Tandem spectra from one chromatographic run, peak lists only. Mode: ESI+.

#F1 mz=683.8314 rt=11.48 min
data = {117.0927: 256, 157.1051: 258, 175.1345: 338, 186.1250: 377, 233.1756: 250, 313.2000: 391, 331.2081: 373, 351.2265: 407, 371.2414: 288, 380.2469: 609, 380.7503: 366, 389.2514: 639, 409.2640: 730, 438.2880: 999, 438.7925: 424, 447.2930: 844, 467.3085: 833, 467.8120: 431, 468.3135: 264, 496.3275: 571, 496.8309: 388, 505.3357: 716, 525.3532: 516, 554.3744: 356, 563.3758: 719, 621.4195: 613, 679.4604: 596, 680.4636: 276}

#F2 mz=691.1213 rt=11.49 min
data = {687.1337: 117, 687.4706: 999, 687.8052: 764, 688.1390: 425, 688.4727: 161, 688.8045: 37}

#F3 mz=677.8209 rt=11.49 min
data = {108.0880: 145, 117.0911: 151, 175.1331: 135, 313.1957: 123, 337.1045: 389, 351.2244: 182, 365.1361: 999, 366.1395: 199, 371.2428: 236, 380.2441: 245, 380.7487: 174, 389.2512: 284, 409.2675: 314, 409.7700: 230, 438.2884: 474, 438.7890: 197, 447.2914: 399, 448.2997: 110, 467.3063: 340, 467.8107: 230, 496.3311: 176, 496.8331: 164, 505.3355: 243, 525.3491: 153, 525.8508: 176, 554.3757: 128, 563.3810: 178, 621.4211: 168}

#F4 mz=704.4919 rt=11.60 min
data = {115.0758: 107, 117.0906: 157, 175.1305: 140, 186.1273: 126, 203.0945: 80, 273.1931: 163, 365.1367: 999, 366.1415: 170, 371.2436: 81, 380.2413: 189, 389.2536: 117, 409.2719: 104, 438.2858: 127, 448.2867: 86, 467.3032: 86, 467.8074: 107, 495.3329: 92, 496.3231: 93, 525.3552: 108, 555.3784: 107, 563.3835: 143, 621.4224: 89, 679.4622: 201}

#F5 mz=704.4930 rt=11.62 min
data = {117.0921: 148, 175.1345: 116, 186.1241: 76, 232.1136: 79, 342.2212: 87, 365.1361: 999, 366.1373: 140, 380.2426: 72, 380.7477: 84, 389.2542: 257, 409.2679: 187, 409.7714: 106, 438.2859: 175, 438.7914: 70, 447.2924: 125, 467.3133: 67, 495.3205: 98, 496.3361: 121, 496.8314: 127, 505.3350: 114, 525.3543: 108, 554.3830: 105, 563.3853: 80, 564.3859: 60, 612.4227: 105, 621.4202: 159, 622.4272: 83, 679.4550: 194}

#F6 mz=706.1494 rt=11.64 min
data = {87.0460: 24, 115.0754: 30, 117.0916: 52, 186.1248: 29, 215.1448: 23, 351.2212: 25, 365.1376: 199, 366.1400: 58, 371.2386: 23, 380.2459: 53, 389.2561: 39, 409.2675: 62, 438.2883: 90, 438.7933: 45, 447.2964: 78, 467.3096: 90, 467.8151: 38, 496.3258: 32, 496.8269: 25, 505.3397: 46, 525.3554: 52, 554.3737: 36, 554.8704: 26, 563.3765: 42, 621.4160: 42, 679.4566: 54, 680.4781: 24, 706.1486: 999}

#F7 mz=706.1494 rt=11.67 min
data = {175.1333: 35, 186.1248: 45, 351.2245: 28, 365.1381: 196, 366.1395: 43, 371.2429: 29, 380.2456: 60, 380.7506: 25, 389.2538: 29, 409.2653: 51, 409.7632: 29, 438.2908: 69, 438.7876: 29, 439.2950: 21, 447.2960: 74, 467.3104: 45, 467.8128: 38, 496.3322: 57, 496.8362: 28, 505.3352: 44, 525.3546: 24, 554.3682: 30, 563.3752: 56, 621.4199: 60, 622.4272: 23, 679.4645: 40, 680.4634: 25, 706.1480: 999}

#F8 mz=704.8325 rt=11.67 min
data = {157.1209: 121, 175.1350: 207, 186.1268: 120, 273.1877: 127, 365.1356: 999, 371.2383: 119, 380.2514: 140, 389.2570: 249, 409.2676: 429, 409.7690: 141, 438.2899: 445, 438.7883: 163, 447.2912: 358, 467.3118: 305, 467.8069: 184, 496.3302: 199, 496.8301: 175, 497.3340: 139, 505.3375: 351, 506.3429: 122, 525.3496: 149, 525.8534: 143, 554.3740: 116, 554.8701: 116, 563.3763: 206, 583.3941: 148, 621.4144: 251, 679.4576: 270}

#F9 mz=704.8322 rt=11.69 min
data = {117.0922: 281, 175.1318: 308, 186.1245: 163, 313.1977: 200, 365.1390: 999, 366.1360: 162, 371.2433: 303, 380.2458: 444, 380.7483: 156, 389.2500: 246, 409.2676: 574, 409.7678: 176, 438.2888: 572, 438.7914: 175, 447.2917: 464, 467.3089: 492, 467.8123: 238, 496.3309: 356, 496.8284: 224, 505.3363: 563, 506.3339: 180, 525.3495: 342, 525.8541: 360, 554.3687: 175, 554.8811: 164, 621.4194: 466, 622.4200: 169, 679.4595: 438}

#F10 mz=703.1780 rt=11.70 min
data = {117.0916: 293, 157.1207: 263, 175.1357: 318, 313.1999: 305, 342.2208: 286, 351.2259: 537, 365.1390: 862, 371.2401: 302, 380.2446: 514, 389.2507: 795, 409.2683: 716, 409.7752: 299, 438.2881: 999, 438.7919: 510, 447.2940: 859, 467.3087: 693, 467.8106: 353, 496.3314: 494, 496.8294: 412, 505.3329: 670, 525.3482: 568, 525.8528: 312, 554.3710: 341, 563.3799: 708, 583.3934: 324, 621.4173: 694, 679.4614: 552, 680.4623: 333}

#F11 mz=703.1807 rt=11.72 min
data = {117.0904: 530, 175.1334: 394, 233.1762: 336, 313.2001: 363, 351.2277: 369, 365.1382: 722, 380.2483: 769, 380.7473: 294, 389.2531: 845, 409.2682: 770, 409.7688: 400, 438.2873: 929, 438.7916: 477, 447.2945: 908, 448.3022: 343, 467.3089: 999, 467.8110: 667, 496.3295: 692, 496.8352: 624, 505.3383: 665, 525.3510: 567, 554.3703: 540, 554.8763: 313, 563.3777: 665, 612.4181: 292, 621.4212: 729, 622.4231: 300, 679.4614: 748}

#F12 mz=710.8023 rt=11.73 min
data = {365.1368: 301, 366.1389: 99, 563.3797: 33, 679.4611: 48, 706.4780: 49, 706.8184: 157, 707.1499: 999, 707.4849: 526, 707.8202: 191, 708.1527: 64, 710.8099: 84}

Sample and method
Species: Homo sapiens
Mass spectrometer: maXis
Preparation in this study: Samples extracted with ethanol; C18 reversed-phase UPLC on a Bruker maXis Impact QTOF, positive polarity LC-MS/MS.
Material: skin swab
Method: C18 RP-UPLC maXis Impact positive mode
Clinical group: healthy late preterm infant
Tags: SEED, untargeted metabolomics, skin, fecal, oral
